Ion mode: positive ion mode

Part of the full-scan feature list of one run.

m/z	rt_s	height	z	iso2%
736.531	1038	2.5e1	-	-
484.481	1038	2.1e1	-	-
508.934	1038	1.7e1	-	-
551.529	1038	4.5e1	-	-
645.608	1038	4.0e1	-	-
304.974	1038	3.6e1	-	-
558.492	1038	3.6e1	-	-
717.699	1038	2.8e1	-	-
555.571	1038	2.8e1	-	-
705.588	1038	2.0e1	-	-
442.298	1039	5.8e1	-	-
672.638	1039	5.4e1	-	-
651.638	1039	4.7e1	-	-
682.631	1039	4.1e1	-	-
647.621	1039	3.8e1	-	-
215.128	1039	3.6e1	-	-
688.671	1039	5.7e1	-	-
487.356	1039	4.9e1	-	-
601.533	1039	4.2e1	-	-
217.107	1039	2.2e1	-	-
666.815	1039	1.9e1	-	-
103.955	1039	1.5e1	-	-
553.546	1040	5.4e1	-	-
577.543	1040	4.8e1	-	-
355.278	1040	4.7e1	-	-
591.562	1040	4.4e1	-	-
539.532	1040	3.5e1	-	-
528.542	1040	2.5e1	-	-
533.477	1040	2.3e1	-	-
557.467	1040	1.9e1	-	-
838.829	1040	1.8e1	-	-
559.489	1040	3.9e1	-	-
627.552	1040	3.1e1	-	-
508.480	1040	2.8e1	-	-
102.092	1040	2.6e1	-	-
614.557	1041	5.6e1	-	-
422.344	1041	4.2e1	-	-
520.482	1041	3.4e1	-	-
605.570	1041	5.4e1	-	-
598.625	1041	3.6e1	-	-
573.515	1041	3.0e1	-	-
482.461	1041	2.3e1	-	-
530.834	1041	2.1e1	-	-
633.606	1042	5.3e1	-	-
567.559	1042	4.5e1	-	-
522.499	1042	3.6e1	-	-
643.595	1042	3.3e1	-	-
569.586	1042	3.3e1	-	-
703.692	1042	2.7e1	-	-
523.498	1042	2.4e1	-	-
707.641	1042	2.2e1	-	-
834.719	1042	2.1e1	-	-
440.955	1042	1.7e1	-	-
631.580	1042	5.5e1	-	-
684.626	1042	4.4e1	-	-
653.668	1042	3.1e1	-	-
326.878	1042	2.6e1	-	-
414.276	1042	1.5e1	-	-
611.625	1043	3.5e1	-	-
673.633	1043	3.1e1	-	-
619.430	1043	2.5e1	-	-
504.442	1043	1.8e1	-	-
752.696	1043	1.4e1	-	-
637.647	1043	4.7e1	-	-
700.676	1043	3.8e1	-	-
572.509	1043	3.8e1	-	-
229.138	1043	3.3e1	-	-
532.482	1043	3.2e1	-	-
537.904	1043	2.5e1	-	-
680.620	1043	2.3e1	-	-
530.463	1043	1.7e1	-	-
527.534	1043	1.7e1	-	-
593.575	1044	5.9e1	-	-
663.661	1044	3.6e1	-	-
597.613	1044	3.5e1	-	-
605.892	1044	2.9e1	-	-
572.497	1044	2.8e1	-	-
514.529	1044	2.5e1	-	-
685.635	1044	2.1e1	-	-
748.758	1044	1.9e1	-	-
690.664	1044	5.8e1	-	-
704.688	1044	4.9e1	-	-
629.572	1044	4.3e1	-	-
634.874	1044	3.5e1	-	-
657.599	1044	3.0e1	-	-
509.478	1044	2.3e1	-	-
700.212	1044	2.1e1	-	-
802.792	1044	2.1e1	-	-
492.439	1044	2.0e1	-	-
690.148	1044	1.9e1	-	-
712.225	1044	1.4e1	-	-
462.852	1044	1.2e1	-	-
605.570	1045	5.4e1	-	-
619.594	1045	5.1e1	-	-
537.510	1045	3.9e1	-	-
442.306	1045	3.7e1	-	-
556.567	1045	3.7e1	-	-
586.530	1045	3.3e1	-	-
699.223	1045	2.8e1	-	-
197.974	1045	2.3e1	-	-
393.301	1045	2.2e1	-	-
762.797	1045	1.7e1	-	-
684.202	1045	5.9e1	1	59
455.312	1045	4.1e1	-	-
669.617	1045	2.7e1	-	-
521.480	1045	2.5e1	-	-
722.752	1045	2.2e1	-	-
631.595	1046	5.1e1	-	-
583.600	1046	3.0e1	-	-
770.832	1046	2.6e1	-	-
542.565	1046	2.3e1	-	-
575.405	1046	2.2e1	-	-
519.453	1046	1.6e1	-	-
543.458	1046	1.3e1	-	-
609.606	1046	5.9e1	-	-
598.522	1046	3.7e1	-	-
675.644	1046	3.7e1	-	-
498.901	1046	3.3e1	-	-
528.538	1046	3.1e1	-	-
698.223	1046	3.1e1	-	-
611.521	1046	2.7e1	-	-
655.578	1046	2.7e1	-	-
570.483	1046	2.5e1	-	-
729.700	1046	1.7e1	-	-
470.468	1046	1.5e1	-	-
495.472	1046	1.2e1	-	-
536.509	1047	5.3e1	-	-
542.553	1047	3.5e1	-	-
731.713	1047	3.5e1	-	-
355.285	1047	2.7e1	-	-
558.499	1047	2.6e1	-	-
541.546	1047	2.3e1	-	-
700.529	1047	2.2e1	-	-
689.152	1047	2.0e1	-	-
304.302	1047	1.9e1	-	-
588.540	1047	6.0e1	-	-
1022.655	1047	3.8e1	-	-
587.517	1047	3.7e1	-	-
339.343	1047	1.6e1	-	-
549.514	1048	3.8e1	-	-
551.518	1048	3.6e1	-	-
498.893	1048	2.7e1	-	-
639.554	1048	2.5e1	-	-
508.934	1048	2.2e1	-	-
197.978	1048	2.0e1	-	-
569.845	1048	1.2e1	-	-
315.171	1048	1.1e1	-	-
642.594	1048	4.7e1	-	-
663.648	1048	4.5e1	-	-
534.496	1048	4.3e1	-	-
605.889	1048	2.8e1	-	-
506.461	1048	2.6e1	-	-
756.740	1048	1.8e1	-	-
644.905	1048	1.3e1	-	-
173.078	1048	1.3e1	-	-
617.571	1049	5.3e1	-	-
702.683	1049	4.8e1	-	-
643.591	1049	4.5e1	-	-
668.614	1049	4.3e1	-	-
573.503	1049	3.2e1	-	-
494.455	1049	2.9e1	-	-
625.520	1049	2.1e1	-	-
186.150	1049	1.8e1	-	-
103.958	1049	1.6e1	-	-
393.294	1049	1.6e1	-	-
493.440	1049	1.5e1	-	-
548.514	1049	5.0e1	-	-
589.548	1049	4.8e1	-	-
229.142	1049	4.8e1	-	-
691.675	1049	3.3e1	-	-
732.729	1049	3.2e1	-	-
541.536	1049	2.3e1	-	-
505.446	1049	1.6e1	-	-
563.525	1050	4.4e1	-	-
587.529	1050	3.5e1	-	-
601.541	1050	3.5e1	-	-
566.890	1050	3.4e1	-	-
597.615	1050	3.2e1	-	-
687.654	1050	2.8e1	-	-
514.527	1050	2.3e1	-	-
492.446	1050	1.8e1	-	-
666.693	1050	5.7e1	-	-
595.596	1050	5.6e1	-	-
637.635	1050	4.8e1	-	-
575.522	1050	4.0e1	-	-
673.633	1050	3.1e1	-	-
639.664	1050	3.1e1	-	-
433.324	1050	1.3e1	-	-
692.687	1051	5.7e1	-	-
704.684	1051	5.6e1	-	-
565.537	1051	5.2e1	-	-
656.598	1051	4.8e1	-	-
651.648	1051	4.3e1	-	-
615.543	1051	3.6e1	-	-
625.636	1051	3.6e1	-	-
471.331	1051	1.9e1	-	-
480.456	1051	1.4e1	-	-
568.580	1051	6.0e1	-	-
577.543	1051	5.7e1	-	-
623.623	1051	5.4e1	-	-
